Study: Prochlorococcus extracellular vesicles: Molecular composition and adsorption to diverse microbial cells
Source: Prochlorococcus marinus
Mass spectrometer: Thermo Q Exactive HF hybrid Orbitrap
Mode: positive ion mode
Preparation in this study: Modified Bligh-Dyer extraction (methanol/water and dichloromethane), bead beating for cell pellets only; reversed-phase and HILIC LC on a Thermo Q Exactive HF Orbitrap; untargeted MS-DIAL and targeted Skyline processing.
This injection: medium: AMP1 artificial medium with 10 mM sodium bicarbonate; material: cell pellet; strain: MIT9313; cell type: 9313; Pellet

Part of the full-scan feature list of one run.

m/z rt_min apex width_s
156.077 11.12 9.9e5 18
93.074 11.13 2.2e6 9
251.124 11.16 1.1e6 10
198.124 11.18 4.5e6 12
252.078 11.18 3.5e6 11
154.134 11.18 9.5e5 12
229.088 11.20 2.6e6 10
481.168 11.20 1.1e6 8
457.169 11.20 1.1e6 10
230.096 11.21 1.0e8 9
186.106 11.21 1.4e7 9
459.185 11.21 4.4e6 8
293.092 11.21 2.6e6 10
127.033 11.21 2.6e6 9
231.094 11.21 8.7e5 9
152.118 11.26 9.3e5 16
100.113 11.38 1.0e7 27
268.052 11.41 9.5e5 9
129.066 11.43 2.2e6 11
103.087 11.43 1.3e6 4
119.082 11.43 9.7e5 4
196.057 11.44 1.4e6 13
301.099 11.46 1.7e6 9
85.048 11.46 9.1e5 6
87.056 11.46 7.9e5 16
130.050 11.47 1.2e8 12
84.045 11.47 1.9e7 12
133.061 11.47 1.1e7 11
315.115 11.47 2.7e6 9
101.071 11.47 2.7e6 15
237.083 11.47 8.4e5 13
147.076 11.49 1.7e8 12
171.076 11.49 2.3e7 11
210.072 11.49 4.8e6 13
169.058 11.49 3.5e6 8
251.099 11.49 2.4e6 12
148.074 11.49 1.3e6 11
358.164 11.49 8.6e5 9
234.077 11.50 5.2e6 10
250.051 11.50 1.8e6 10
165.071 11.50 8.6e5 76
380.059 11.61 2.1e6 11
178.123 11.64 1.4e6 127
375.187 11.69 3.0e6 9
196.037 11.69 1.8e6 16
155.010 11.70 4.7e6 17
104.071 11.70 3.4e6 33
140.011 11.70 3.1e6 17
296.116 11.70 2.2e6 21
98.985 11.70 1.9e6 18
317.063 11.72 1.8e6 16
334.090 11.75 8.4e5 17
365.094 11.78 7.0e6 16
406.119 11.78 4.0e6 12
245.051 11.78 1.9e6 14
681.149 11.78 1.6e6 12
702.266 11.78 1.5e6 8
165.051 11.78 1.4e6 16
404.176 11.78 1.0e6 14
286.077 11.78 8.4e5 13
707.209 11.79 9.6e6 9
145.049 11.81 2.7e6 9
127.039 11.81 2.5e6 10
97.029 11.81 2.4e6 9
180.087 11.81 1.8e6 9
85.029 11.81 1.6e6 11
343.123 11.81 1.5e6 9
163.060 11.81 1.2e6 9
289.092 11.81 9.6e5 9
360.150 11.82 3.8e7 10
325.113 11.82 3.5e6 9
525.166 11.82 2.0e6 8
696.224 11.82 1.0e6 8
536.150 11.82 9.7e5 8
533.155 11.82 8.9e5 8
349.131 11.84 7.9e5 16
90.055 11.86 1.1e6 10
365.105 11.92 8.1e7 21
512.146 11.92 8.0e6 9
381.079 11.92 4.7e6 23
490.177 11.92 2.8e6 8
348.070 11.93 4.2e6 13
219.097 11.95 8.0e5 14
576.194 11.99 1.9e6 15
212.095 12.01 1.9e7 33
130.050 12.02 6.1e7 14
84.045 12.02 3.0e7 14
102.055 12.02 1.1e7 14
206.077 12.02 1.0e6 16
149.058 12.02 8.9e5 14
148.060 12.04 2.6e8 14
171.076 12.04 1.6e7 14
317.083 12.04 1.3e7 8
252.083 12.04 1.1e7 14
211.056 12.04 3.1e6 15
339.065 12.04 1.1e6 10
464.136 12.04 9.8e5 8
125.071 12.04 9.3e5 17
234.077 12.05 3.1e6 18
664.117 12.05 1.8e6 11
486.105 12.05 1.6e6 9
213.099 12.05 1.4e6 33
250.051 12.05 8.1e5 14
252.108 12.07 2.2e6 14
123.056 12.08 1.2e6 12
134.045 12.27 1.1e7 10
197.041 12.27 1.9e6 13
88.040 12.27 1.2e6 9
238.067 12.29 5.9e6 13
289.052 12.29 4.5e6 10
444.059 12.29 9.1e5 10
311.034 12.29 8.8e5 12
176.103 12.30 6.8e6 8
159.077 12.30 4.6e6 8
246.080 12.49 1.1e6 39
680.229 12.52 1.2e7 9
702.198 12.52 1.5e6 10
357.177 12.54 5.9e6 9
324.059 12.54 1.5e6 9
313.187 12.54 8.7e5 10
112.051 12.55 9.4e5 19
231.098 12.76 8.8e5 17
399.145 12.92 2.8e6 15
136.062 12.93 1.3e6 115
439.142 12.96 2.4e6 7
482.128 12.99 8.3e6 10
320.075 12.99 7.3e6 10
504.096 12.99 2.1e6 10
222.099 12.99 1.3e6 10
234.077 12.99 9.3e5 11
183.029 13.22 8.5e5 97
151.035 13.23 1.9e6 129
182.067 13.26 1.4e6 14
103.087 13.37 1.2e6 17
119.082 13.37 8.8e5 7
123.041 13.48 1.4e7 239
181.031 13.56 3.1e6 97
124.041 13.56 1.7e6 231
197.008 13.56 8.2e5 96
125.038 13.64 2.0e6 129
199.041 13.67 2.0e6 95
164.067 13.69 3.8e7 239
139.018 13.70 2.5e6 127
239.021 13.70 1.0e6 87
141.051 13.86 2.1e6 118
94.046 14.03 2.0e6 795
248.022 14.06 8.7e6 11
133.028 14.06 7.5e6 13
363.015 14.06 4.4e6 11
593.004 14.06 3.8e6 11
478.010 14.06 3.6e6 11
707.998 14.06 2.6e6 11
810.908 14.06 1.2e6 13
822.991 14.06 1.2e6 10
230.995 14.06 1.1e6 11
494.869 14.06 9.7e5 20
114.559 14.06 8.9e5 481
244.024 14.07 1.6e7 27
465.926 14.07 1.0e7 15
391.958 14.07 9.1e6 17
317.991 14.07 7.2e6 19
276.964 14.07 5.2e6 21
580.920 14.07 4.1e6 13
695.914 14.07 3.9e6 13
350.932 14.07 1.7e6 17
260.001 14.07 1.6e6 25
333.968 14.07 9.0e5 19
420.901 14.07 8.4e5 22
250.017 14.07 7.8e5 12
246.021 14.14 2.8e6 27
245.025 14.15 2.4e6 26
202.997 14.23 3.2e6 28
250.988 14.25 3.7e6 30
265.003 14.25 1.2e6 28
97.077 14.80 1.2e6 82
103.087 15.06 1.2e6 7
181.031 15.51 3.1e6 405
119.082 15.51 8.3e5 4
119.082 15.67 9.8e5 8
87.092 16.02 1.1e6 4
111.092 16.02 1.1e6 4
182.032 16.02 1.0e6 399
126.103 16.02 9.3e5 4
136.062 16.52 1.2e6 407
183.029 17.54 8.8e5 404
164.067 17.58 4.2e7 482
199.041 17.58 2.8e6 394
192.062 17.58 2.2e6 477
182.078 17.58 1.4e6 477
239.021 17.58 1.3e6 379
313.000 17.58 9.9e5 392
225.021 17.58 9.8e5 401
125.038 17.62 2.1e6 482
86.072 18.21 1.6e6 41
123.041 18.38 1.5e7 483
151.035 18.49 2.3e6 479
175.119 18.89 1.6e6 20
119.082 19.11 8.5e5 19
141.051 19.68 2.6e6 482
114.103 19.76 1.3e6 4
